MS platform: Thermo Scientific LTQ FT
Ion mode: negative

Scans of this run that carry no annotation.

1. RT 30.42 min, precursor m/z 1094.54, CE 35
1048.30 999

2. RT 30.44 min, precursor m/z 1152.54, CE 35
1106.21 999

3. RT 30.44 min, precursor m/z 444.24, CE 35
220.91 45
398.02 999
399.02 164

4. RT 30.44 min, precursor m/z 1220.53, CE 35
1174.07 999

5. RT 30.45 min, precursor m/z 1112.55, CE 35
1048.34 63
1066.35 999

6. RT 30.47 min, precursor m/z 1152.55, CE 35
1106.22 999

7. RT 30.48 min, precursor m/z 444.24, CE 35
221.02 55
236.13 36
347.95 35
398.06 999
399.03 231

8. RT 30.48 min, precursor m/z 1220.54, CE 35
1174.08 999

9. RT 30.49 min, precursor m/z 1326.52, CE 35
944.33 131
974.25 115
1106.18 999
1107.33 158

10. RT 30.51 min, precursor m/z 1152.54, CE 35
1106.24 999

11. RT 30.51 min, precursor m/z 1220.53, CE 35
1174.15 999

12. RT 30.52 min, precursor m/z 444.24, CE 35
220.88 108
222.93 32
347.94 56
398.11 999
399.05 198

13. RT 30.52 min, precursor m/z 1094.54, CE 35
1048.19 999

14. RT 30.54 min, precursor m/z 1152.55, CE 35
1106.25 999

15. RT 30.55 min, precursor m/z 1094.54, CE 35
1048.21 999

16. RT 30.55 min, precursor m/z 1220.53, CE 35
1173.47 64
1174.12 999

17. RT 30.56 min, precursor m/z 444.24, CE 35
218.87 55
220.89 170
222.97 65
347.99 92
352.92 54
374.04 38
374.81 64
376.78 44
398.07 999
399.08 178

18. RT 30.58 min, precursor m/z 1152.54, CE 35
1106.17 999

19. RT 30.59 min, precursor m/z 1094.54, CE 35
1048.24 999

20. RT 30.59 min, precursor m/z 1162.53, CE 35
1114.07 37
1115.56 114
1116.26 999

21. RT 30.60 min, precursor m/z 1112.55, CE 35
949.37 52
1048.37 56
1064.27 434
1065.24 199
1066.32 999

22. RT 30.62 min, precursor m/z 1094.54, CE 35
1048.25 999

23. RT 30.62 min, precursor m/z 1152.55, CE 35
1104.25 66
1105.59 87
1106.28 999

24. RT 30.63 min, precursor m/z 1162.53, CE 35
1114.31 30
1115.54 95
1116.17 999

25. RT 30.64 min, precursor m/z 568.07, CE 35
207.03 159
218.93 44
304.07 122
325.01 51
347.79 999
348.85 41
432.61 36
498.24 330
499.22 61
500.11 91
500.91 130
520.14 224
521.21 133
522.02 173
523.14 86

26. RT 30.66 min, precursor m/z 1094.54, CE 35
1048.21 999

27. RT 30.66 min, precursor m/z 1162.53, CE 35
1116.07 999

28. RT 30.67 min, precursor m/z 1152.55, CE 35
1104.15 96
1106.17 999

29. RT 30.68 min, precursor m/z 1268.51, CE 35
886.36 115
916.30 101
1046.14 45
1048.21 999
1049.34 72
1105.86 231
1106.83 64

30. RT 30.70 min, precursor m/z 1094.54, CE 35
1048.28 999

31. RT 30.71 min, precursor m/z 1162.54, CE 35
1114.24 35
1116.15 999

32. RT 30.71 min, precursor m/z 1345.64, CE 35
889.41 31
1051.38 146
1052.32 76
1183.42 354
1184.41 156
1213.43 999
1214.40 551

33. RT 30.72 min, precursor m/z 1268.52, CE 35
886.34 103
916.22 113
1048.23 999
1049.40 112
1105.78 170
1106.77 42

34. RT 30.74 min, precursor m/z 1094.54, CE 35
1048.28 999

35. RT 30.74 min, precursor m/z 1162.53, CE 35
1048.33 31
1114.22 37
1116.08 999

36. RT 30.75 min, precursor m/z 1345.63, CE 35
889.23 37
1051.34 143
1052.34 84
1183.40 346
1184.44 178
1213.43 999
1214.43 492

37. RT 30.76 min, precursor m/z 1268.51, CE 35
886.30 104
916.40 99
1048.24 999
1049.37 100
1105.80 169

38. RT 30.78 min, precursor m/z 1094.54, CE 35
1048.26 999

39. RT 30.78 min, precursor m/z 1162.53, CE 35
1114.11 39
1116.11 999

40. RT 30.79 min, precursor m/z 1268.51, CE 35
886.39 111
916.26 96
1046.21 46
1048.24 999
1049.30 106
1105.81 147
1106.81 30

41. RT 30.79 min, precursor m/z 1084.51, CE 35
688.20 37
886.26 187
887.39 100
916.27 184
917.39 115
1046.17 39
1047.67 87
1048.29 999
1049.31 505

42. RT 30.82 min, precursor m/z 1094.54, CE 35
1048.24 999

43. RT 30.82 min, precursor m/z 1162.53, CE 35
1114.18 53
1116.11 999

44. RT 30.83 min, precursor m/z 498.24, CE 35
161.12 47
187.08 69
318.04 97
336.17 99
367.03 999
368.14 166
431.01 37
450.69 80
451.65 82
452.69 50

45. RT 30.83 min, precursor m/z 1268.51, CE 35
886.22 110
916.33 97
1005.86 43
1046.31 49
1048.24 999
1049.29 110
1105.82 234
1106.85 57

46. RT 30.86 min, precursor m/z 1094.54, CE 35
1046.28 52
1048.20 999

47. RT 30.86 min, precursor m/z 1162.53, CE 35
1114.11 60
1115.49 161
1116.31 999

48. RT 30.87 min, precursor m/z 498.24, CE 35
156.01 49
186.95 98
318.20 93
322.92 31
336.15 61
367.04 999
368.12 243
431.03 44
450.85 159
451.82 110
452.93 51

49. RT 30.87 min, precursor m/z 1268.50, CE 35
886.27 114
916.19 105
917.47 30
1005.80 77
1046.21 98
1047.14 48
1048.27 999
1049.37 163
1105.74 579
1106.80 125

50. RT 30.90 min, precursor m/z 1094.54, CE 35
1046.30 98
1048.24 999

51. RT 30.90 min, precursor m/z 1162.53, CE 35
1114.18 180
1115.41 126
1116.13 999

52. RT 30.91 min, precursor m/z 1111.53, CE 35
913.46 31
931.34 39
949.42 272
950.48 117
1063.65 181
1064.30 999
1065.26 400
1093.38 45
1094.44 33

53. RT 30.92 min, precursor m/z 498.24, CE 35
187.10 63
318.05 58
319.16 51
336.21 95
362.84 40
367.04 999
368.16 107
428.96 84
430.87 111
450.37 38
451.00 355
451.94 144
453.04 159
453.89 40
478.78 45

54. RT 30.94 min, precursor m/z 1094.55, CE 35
1046.18 106
1047.42 98
1048.27 999

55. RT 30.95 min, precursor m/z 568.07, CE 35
207.07 192
218.92 54
304.11 163
322.82 33
327.08 31
347.84 999
486.96 30
498.27 123
499.11 39
500.56 117
519.99 116
520.78 74
521.84 195
523.17 95
524.00 36
524.60 35
548.85 43

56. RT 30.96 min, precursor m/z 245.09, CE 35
115.96 44
202.99 999
204.01 137

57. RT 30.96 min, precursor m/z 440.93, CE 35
160.95 105
162.82 85
218.83 999
219.83 91
220.88 849
221.95 47
286.89 101
288.86 82
324.92 45
371.74 60
372.82 178
373.85 43
394.33 37
395.05 115
396.12 33
396.86 273
397.87 64

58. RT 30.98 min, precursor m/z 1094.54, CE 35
1046.25 54
1048.28 999

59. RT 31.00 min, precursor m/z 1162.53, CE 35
1114.08 33
1116.06 999

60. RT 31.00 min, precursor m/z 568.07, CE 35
207.02 210
218.87 56
304.12 144
327.07 43
347.83 999
348.87 46
447.09 95
498.43 50
500.98 73
520.71 85
522.03 126
523.05 94
549.93 46

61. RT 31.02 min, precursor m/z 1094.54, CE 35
1048.27 999

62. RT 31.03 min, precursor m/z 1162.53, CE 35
1114.31 34
1116.07 999

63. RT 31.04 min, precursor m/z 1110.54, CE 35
948.25 38
949.37 91
1062.15 40
1064.22 999
